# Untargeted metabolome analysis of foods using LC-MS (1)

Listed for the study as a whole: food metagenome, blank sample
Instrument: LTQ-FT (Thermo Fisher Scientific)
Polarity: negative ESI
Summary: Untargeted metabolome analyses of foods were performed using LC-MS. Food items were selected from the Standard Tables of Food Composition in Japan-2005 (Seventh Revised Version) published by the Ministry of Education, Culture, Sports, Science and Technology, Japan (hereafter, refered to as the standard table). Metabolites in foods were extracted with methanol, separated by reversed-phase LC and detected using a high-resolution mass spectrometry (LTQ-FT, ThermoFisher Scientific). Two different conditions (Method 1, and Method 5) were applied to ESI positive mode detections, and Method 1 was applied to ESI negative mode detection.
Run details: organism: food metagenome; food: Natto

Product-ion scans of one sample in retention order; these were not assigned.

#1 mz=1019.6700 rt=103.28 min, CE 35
1002.740 / 31%
695.725 / 100%
452.044 / 29%

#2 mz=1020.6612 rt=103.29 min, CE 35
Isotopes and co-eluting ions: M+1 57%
1002.600 / 100%
984.581 / 14%
762.578 / 3%
692.548 / 19%
651.523 / 4%
452.417 / 5%
339.232 / 5%

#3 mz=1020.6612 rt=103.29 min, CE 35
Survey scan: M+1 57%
1003.665 / 65%
1002.626 / 100%
985.692 / 9%
984.614 / 12%
780.504 / 3%
762.496 / 4%
693.560 / 10%
692.553 / 21%
452.378 / 6%
339.291 / 6%

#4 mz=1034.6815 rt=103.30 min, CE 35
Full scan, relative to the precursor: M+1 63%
1016.583 / 100%
998.759 / 13%
859.488 / 3%
692.634 / 18%
452.446 / 5%
339.398 / 4%

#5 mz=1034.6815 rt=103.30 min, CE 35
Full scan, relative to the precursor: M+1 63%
1017.628 / 100%
1016.675 / 99%
999.658 / 14%
998.637 / 11%
859.724 / 3%
794.589 / 4%
693.600 / 16%
692.580 / 24%
452.445 / 7%
339.263 / 6%

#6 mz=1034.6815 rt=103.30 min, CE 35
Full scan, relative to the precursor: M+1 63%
1018.660 / 48%
1017.695 / 100%
1000.684 / 7%
999.658 / 11%
694.610 / 5%
693.599 / 14%
692.630 / 8%
339.279 / 4%

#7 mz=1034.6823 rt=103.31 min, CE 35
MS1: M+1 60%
1016.745 / 100%
1016.125 / 7%
998.589 / 14%
794.639 / 3%
776.546 / 4%
692.541 / 21%
452.366 / 5%
339.254 / 5%

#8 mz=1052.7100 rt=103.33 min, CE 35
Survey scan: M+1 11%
1034.602 / 100%
1032.782 / 5%
1016.722 / 8%
710.672 / 6%
709.758 / 5%
708.662 / 7%

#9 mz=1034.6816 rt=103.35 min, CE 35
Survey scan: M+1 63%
1017.605 / 91%
1016.623 / 100%
999.701 / 14%
998.635 / 12%
859.629 / 3%
794.546 / 4%
790.400 / 3%
693.675 / 17%
692.573 / 24%
665.542 / 3%
452.346 / 7%
339.358 / 5%

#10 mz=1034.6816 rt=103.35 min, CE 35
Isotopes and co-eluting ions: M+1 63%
1018.639 / 58%
1017.635 / 100%
1000.652 / 7%
999.680 / 11%
694.680 / 6%
693.588 / 18%
692.587 / 7%
452.415 / 3%

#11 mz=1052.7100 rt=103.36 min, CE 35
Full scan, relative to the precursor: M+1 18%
1034.620 / 100%
1032.590 / 3%
1016.555 / 14%
710.616 / 7%
709.622 / 7%
708.682 / 7%

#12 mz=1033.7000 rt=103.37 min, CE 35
1015.688 / 100%
1014.791 / 26%
792.608 / 5%
709.703 / 5%
708.747 / 14%
707.570 / 11%
691.571 / 25%
511.343 / 4%
469.551 / 3%
468.506 / 7%
467.456 / 4%
323.194 / 4%

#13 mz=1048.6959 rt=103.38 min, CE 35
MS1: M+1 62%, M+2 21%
1030.621 / 100%
1012.598 / 13%
706.604 / 20%
466.446 / 6%
353.351 / 5%

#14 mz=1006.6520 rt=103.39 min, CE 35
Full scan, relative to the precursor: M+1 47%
989.705 / 4%
988.762 / 100%
988.075 / 36%
970.427 / 11%
776.645 / 9%
695.688 / 10%
678.580 / 19%
646.492 / 6%
644.420 / 8%
454.535 / 11%
453.238 / 4%
438.528 / 11%
339.361 / 6%
309.381 / 7%

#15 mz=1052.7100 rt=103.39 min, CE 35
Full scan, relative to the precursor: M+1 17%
1034.695 / 100%
1033.826 / 70%
1032.991 / 12%
1016.660 / 13%
1015.746 / 9%
793.786 / 3%
710.618 / 4%
709.691 / 13%
708.594 / 9%
707.578 / 4%
467.537 / 3%

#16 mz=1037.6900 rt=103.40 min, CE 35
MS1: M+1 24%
1019.623 / 100%
1018.630 / 70%
1001.745 / 12%
1000.793 / 7%
861.581 / 3%
695.642 / 5%
694.617 / 14%
693.528 / 10%
692.568 / 4%
453.297 / 3%
452.427 / 5%

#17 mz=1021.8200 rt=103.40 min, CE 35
1003.631 / 100%
985.692 / 13%
693.605 / 14%
692.572 / 5%

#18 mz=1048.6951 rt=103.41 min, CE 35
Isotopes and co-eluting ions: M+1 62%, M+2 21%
1030.630 / 100%
1012.654 / 13%
790.480 / 3%
706.550 / 21%
466.403 / 5%
353.371 / 6%

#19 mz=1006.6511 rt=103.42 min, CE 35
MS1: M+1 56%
988.738 / 100%
988.108 / 13%
970.674 / 7%
678.628 / 20%
339.293 / 4%

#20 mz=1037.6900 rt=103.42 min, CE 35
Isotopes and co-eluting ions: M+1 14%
1019.727 / 63%
1018.637 / 100%
1001.605 / 8%
1000.551 / 9%
792.707 / 4%
695.737 / 5%
694.648 / 15%
693.645 / 7%

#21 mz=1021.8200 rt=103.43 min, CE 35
1003.666 / 100%
1002.825 / 23%
985.633 / 14%
984.892 / 3%
693.608 / 12%
692.578 / 7%
339.227 / 4%

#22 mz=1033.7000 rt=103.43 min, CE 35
1016.913 / 6%
1015.620 / 100%
1014.770 / 23%
1013.129 / 8%
793.650 / 6%
709.726 / 17%
708.528 / 14%
707.410 / 10%
691.622 / 12%
468.418 / 15%
467.337 / 12%
466.454 / 12%
355.176 / 7%
337.149 / 8%

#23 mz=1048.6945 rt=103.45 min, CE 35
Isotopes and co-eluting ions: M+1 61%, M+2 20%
1030.624 / 100%
1012.604 / 15%
808.476 / 3%
790.498 / 3%
706.627 / 20%
466.409 / 5%
353.265 / 5%

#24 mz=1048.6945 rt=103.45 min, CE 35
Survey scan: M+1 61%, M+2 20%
1031.655 / 64%
1030.646 / 100%
1013.666 / 9%
1012.612 / 12%
808.582 / 3%
790.459 / 3%
707.626 / 9%
706.630 / 24%
466.437 / 7%
353.347 / 7%

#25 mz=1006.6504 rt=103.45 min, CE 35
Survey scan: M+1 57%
988.639 / 100%
970.702 / 8%
678.526 / 16%

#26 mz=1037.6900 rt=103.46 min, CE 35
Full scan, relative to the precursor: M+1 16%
1019.706 / 54%
1018.654 / 100%
1001.621 / 6%
1000.566 / 8%
694.582 / 11%
693.602 / 9%
692.669 / 4%

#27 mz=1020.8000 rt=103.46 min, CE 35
1003.541 / 3%
1002.609 / 100%
984.706 / 15%
762.532 / 4%
692.575 / 19%
452.456 / 5%
339.305 / 5%

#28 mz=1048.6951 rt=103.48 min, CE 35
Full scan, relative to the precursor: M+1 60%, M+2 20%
1031.729 / 92%
1030.706 / 100%
1013.761 / 12%
1012.646 / 13%
873.576 / 3%
808.533 / 3%
790.456 / 4%
707.595 / 13%
706.540 / 19%
466.328 / 7%
353.300 / 6%

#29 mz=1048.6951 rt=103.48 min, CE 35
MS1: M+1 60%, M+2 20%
1032.699 / 44%
1031.689 / 100%
1014.685 / 7%
1013.659 / 13%
708.688 / 5%
707.570 / 14%
706.558 / 5%
353.288 / 3%

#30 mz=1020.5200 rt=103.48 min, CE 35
1002.617 / 100%
984.693 / 15%
762.477 / 4%
692.603 / 20%
452.372 / 5%
339.288 / 4%
